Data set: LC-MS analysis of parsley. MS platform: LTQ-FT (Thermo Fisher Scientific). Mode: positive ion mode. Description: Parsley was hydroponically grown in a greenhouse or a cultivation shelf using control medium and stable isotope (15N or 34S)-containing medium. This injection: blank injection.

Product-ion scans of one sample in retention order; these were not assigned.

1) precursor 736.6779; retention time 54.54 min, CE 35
STRONG (over 30%):
690.7235	595.9055	698.7420	693.8139	666.5422	718.3088	692.5943	676.7302	578.9843	679.7818

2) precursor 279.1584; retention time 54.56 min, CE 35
STRONG (over 30%):
204.8101	148.9977
MEDIUM (5 to 30%):
261.1763	221.2090	201.0911	237.0508	233.1416	234.9394	193.1494
WEAK (up to 5%):
147.1192	243.1918	191.0034	136.9450	223.0006	219.1906	251.0001	263.0434	94.9325	217.2019	203.1854	135.0284	107.0765	177.0740

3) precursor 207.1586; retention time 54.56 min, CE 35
STRONG (over 30%):
150.9451	133.0527
MEDIUM (5 to 30%):
144.9545	88.9791	189.0453
WEAK (up to 5%):
179.0517

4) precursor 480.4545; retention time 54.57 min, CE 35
STRONG (over 30%):
462.2484	434.0778
MEDIUM (5 to 30%):
463.2715	366.2600	201.1392	445.3040	423.3475	434.9171	383.2984	384.8987	292.0531	349.1340	417.0531	418.1040	422.2326	237.0514	413.0882	264.2360	242.7942	275.2125	346.4096	421.3546	304.9729	311.3278	174.9111	325.0846	226.2405	420.6763	293.0002	430.1225	392.2532

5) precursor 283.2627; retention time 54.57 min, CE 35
STRONG (over 30%):
265.1287	247.2218
MEDIUM (5 to 30%):
149.1548	94.9848	108.9678	120.9750	163.0393	123.0207	135.1043	225.0800	267.1665	168.9895	237.1866	223.2403	107.0252
WEAK (up to 5%):
241.2035	110.9638	255.0247	97.0712	184.9459	155.0869	238.8914	195.2182	196.9824	265.8451	242.0277	93.1211	165.1123	219.0972	166.8665	209.2346	199.2420	250.9381	240.2714	91.0562

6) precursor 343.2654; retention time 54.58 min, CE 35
STRONG (over 30%):
325.1947
WEAK (up to 5%):
307.2137	255.1841	297.2237	301.8981	334.2001

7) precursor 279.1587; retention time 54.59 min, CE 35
STRONG (over 30%):
204.8757
MEDIUM (5 to 30%):
261.1127	149.0264	221.2053	243.2625	192.9966
WEAK (up to 5%):
233.0347	235.0688	191.1256	166.9423	219.1122	201.0348	207.0181	250.9233	161.1996	249.2249	104.9870	263.0103	202.1852

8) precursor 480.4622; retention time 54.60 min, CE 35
STRONG (over 30%):
462.0641	463.4615	231.1106
MEDIUM (5 to 30%):
355.1482	198.1187	421.1372	394.3485	464.8977	427.3773	433.9685	401.3181	373.1357	349.6879	420.1758	147.1353	142.1339	403.6717	385.8901	204.8723	148.1037	272.2062	291.1670	445.2386	277.2916	168.8815	422.2302	337.3142	368.8321

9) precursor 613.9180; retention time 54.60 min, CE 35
STRONG (over 30%):
595.2609	227.2655	532.4867	423.2856	596.2460
MEDIUM (5 to 30%):
356.2740	571.9987	252.9747	432.7592	455.3725	554.5871	393.4335	427.2011	509.2642	442.2142	309.2258	404.3932	481.2435

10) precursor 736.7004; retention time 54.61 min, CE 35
STRONG (over 30%):
700.8566	637.1716	623.5429	603.9470	691.3014	719.1322	668.9066
MEDIUM (5 to 30%):
682.1734	638.3132	648.0707

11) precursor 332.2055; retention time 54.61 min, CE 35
STRONG (over 30%):
315.0643	314.2298
MEDIUM (5 to 30%):
254.9659	269.1098	226.9161	296.7767	290.9750	169.0244
WEAK (up to 5%):
157.0018	140.9855	236.8743	283.0858	123.0336	250.9729	107.8868

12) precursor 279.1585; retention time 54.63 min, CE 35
STRONG (over 30%):
204.9747	148.9167
MEDIUM (5 to 30%):
261.1843	220.9156	233.1180	191.0779	237.8989	163.0100
WEAK (up to 5%):
203.1351	243.2856	166.9967	193.1598	237.0851	234.9558	109.0374	251.1063	234.2619	253.0656	219.0130	183.1812	139.1410	223.2013	179.1147	145.0615

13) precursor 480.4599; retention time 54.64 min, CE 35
STRONG (over 30%):
462.0344	445.0651	463.8525	439.0415	421.0905	399.1984	417.1173	265.0876	351.2766	336.1866
MEDIUM (5 to 30%):
405.4948	462.9916	269.0955	154.8213	344.8260	367.9437	413.2053	449.1267	277.2781	392.1966	397.2307	310.1591	379.7003	422.2896	431.1229	262.7656	287.0905	208.9144	268.1335	434.1580	435.1514	157.0561	223.0288

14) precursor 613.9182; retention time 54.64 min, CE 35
STRONG (over 30%):
325.1403	568.2209	362.8089	329.1615	507.3972	596.5984	423.4453	595.1539	442.2889	383.1204
MEDIUM (5 to 30%):
482.2673	590.1678	215.0598	455.4768	573.2380	324.3179	312.1340

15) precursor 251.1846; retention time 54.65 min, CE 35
STRONG (over 30%):
195.1082	88.8762	144.9461	133.1020	177.0573
MEDIUM (5 to 30%):
233.1249	117.0539	207.1278	223.2112	193.0823	190.9787	189.0478	150.9453	172.9802	209.0529
WEAK (up to 5%):
163.0642	101.0700	205.1855	215.1079	137.0632	123.0394	114.8775	97.0607

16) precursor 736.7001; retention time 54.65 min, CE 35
STRONG (over 30%):
584.2339	688.8383	638.8665	706.4591	547.0286	604.1334	536.1472
MEDIUM (5 to 30%):
718.8622	690.6957	622.9952

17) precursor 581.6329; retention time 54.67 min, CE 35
STRONG (over 30%):
563.7634	479.8035	559.0704
MEDIUM (5 to 30%):
393.3907	522.4456	564.6574	465.7589	345.2397	453.4692	528.1924	493.1532	323.2745	518.2480	294.3567	548.6967	540.0322	510.4246	195.0999	455.2859	565.8575	372.0704	433.4425	523.5089	327.2618	351.4167
WEAK (up to 5%):
537.5455

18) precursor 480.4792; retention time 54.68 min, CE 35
STRONG (over 30%):
462.2282	463.2153	444.6595	471.2887	412.7191	434.9863
MEDIUM (5 to 30%):
334.2503	231.9821	438.8605	293.2368	257.1672	402.7281	470.6665	429.0888	279.2191	311.2925	339.9725	215.0348	283.1932	319.0603	177.1725	418.0450	430.8064	423.4260	451.6678	214.1452	290.8144	172.0842	424.4671	445.7153	371.9655	183.1417	223.1523	208.1835	391.2556	287.1529

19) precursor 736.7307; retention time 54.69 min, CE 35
STRONG (over 30%):
718.8550	647.5115
MEDIUM (5 to 30%):
733.0439	633.0423

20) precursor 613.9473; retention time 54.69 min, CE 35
STRONG (over 30%):
482.5162	496.4138	539.3110	410.2650	282.2429	422.9438	523.9393	511.6135	441.3560
MEDIUM (5 to 30%):
320.9947	557.2864	596.7856	595.5730	466.4844	525.1937	566.9793	569.6953	373.8708	269.1246

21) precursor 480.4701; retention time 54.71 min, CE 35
STRONG (over 30%):
462.5419	377.3222	444.3512	382.9797	405.8719	278.2547	423.2457
MEDIUM (5 to 30%):
434.1122	250.2183	285.2307	400.6999	330.3930	397.1437	400.0710	165.2095	412.8213	197.8235	155.1644	279.1219	293.1394	255.2516	205.0714	418.9425	215.0449	341.0490	343.0594	431.0169	445.1816	309.0910	322.2567	176.8990	198.8664	339.1041	421.3607	197.1929	358.0769

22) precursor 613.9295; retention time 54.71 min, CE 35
STRONG (over 30%):
596.1966	595.5934	567.8059	556.2212	591.3464	355.8959
MEDIUM (5 to 30%):
571.5762	572.1922	594.8008	558.0813	606.1190	460.2791	511.1736	586.1665	579.2880	251.0936	407.2725	555.5837	366.9321	408.7249	551.9302	390.3260	453.0018	578.1145

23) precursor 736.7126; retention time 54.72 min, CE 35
STRONG (over 30%):
719.1865	714.9896	621.6494	620.1520	698.8796	633.5352	583.0126	704.9444	383.4232	513.2250
MEDIUM (5 to 30%):
410.3779

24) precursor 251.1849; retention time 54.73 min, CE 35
STRONG (over 30%):
195.1357	233.0774	88.9542	145.0641	132.9792	177.0399	174.9269
MEDIUM (5 to 30%):
193.0724	116.8996	100.8975	205.0709	163.0180	207.0600	215.0980	189.1101	181.2284	209.0423	151.1124	147.0013
WEAK (up to 5%):
136.8347	218.0162	191.0553	223.0949	110.8927	122.9276	148.1445	190.1714	106.9837	134.8328	121.9536	97.1320

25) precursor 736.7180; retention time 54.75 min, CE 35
STRONG (over 30%):
727.9949	570.2045	494.9591	716.5515	700.4896	547.3023	638.2831	718.9400	648.8024	581.1461	534.0108

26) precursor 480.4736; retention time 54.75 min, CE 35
STRONG (over 30%):
463.0160	462.3423
MEDIUM (5 to 30%):
436.0336	435.0059	417.4322	422.3384	398.9936	196.0054	433.9099	418.2928	420.2082	439.1535	164.8971	224.9053	169.0157	181.0367	363.8317	409.0058	277.7986	271.0427	227.2157
WEAK (up to 5%):
407.2829	379.3711	193.1950	374.8195	398.1490

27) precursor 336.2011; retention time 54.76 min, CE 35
STRONG (over 30%):
318.0924	319.0381
MEDIUM (5 to 30%):
277.3388	169.0396	123.1051	291.9713	300.2544	100.9706	273.2230	294.8152	115.0601	300.9195	155.8549	276.2886	278.1051	264.2202	321.2212	291.0363	306.1182	229.0403	309.2556	172.7964	113.0511	135.0585	223.8553	308.1464	145.8717	269.2714
WEAK (up to 5%):
242.1419	316.9811	99.0295	195.1272	108.8938	165.0098	304.8044	125.0128

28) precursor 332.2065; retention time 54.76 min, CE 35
STRONG (over 30%):
315.0163	314.2098
MEDIUM (5 to 30%):
297.0385	226.9410	255.0526	269.2868	311.2376
WEAK (up to 5%):
141.0867	268.2887	290.9357	212.8733	295.9800

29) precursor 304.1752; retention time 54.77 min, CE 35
STRONG (over 30%):
286.9636	286.0915	269.0603	262.9303
MEDIUM (5 to 30%):
268.2723	199.1240	169.0368	150.9752	241.0579	135.1179	259.1771	123.0338	227.9105	273.1128	184.9652
WEAK (up to 5%):
155.0679	275.3425	246.0462	280.9022	162.1732	186.0790	141.1036	193.0147	143.0079	233.0182	260.8943	263.9880	232.1365	177.1068	226.9767	96.9213	250.2248	260.0306	167.1338	230.0923

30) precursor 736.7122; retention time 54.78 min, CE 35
STRONG (over 30%):
718.1559	699.4091	714.9113	609.1979
MEDIUM (5 to 30%):
411.7864	660.1717	588.2996	427.4362
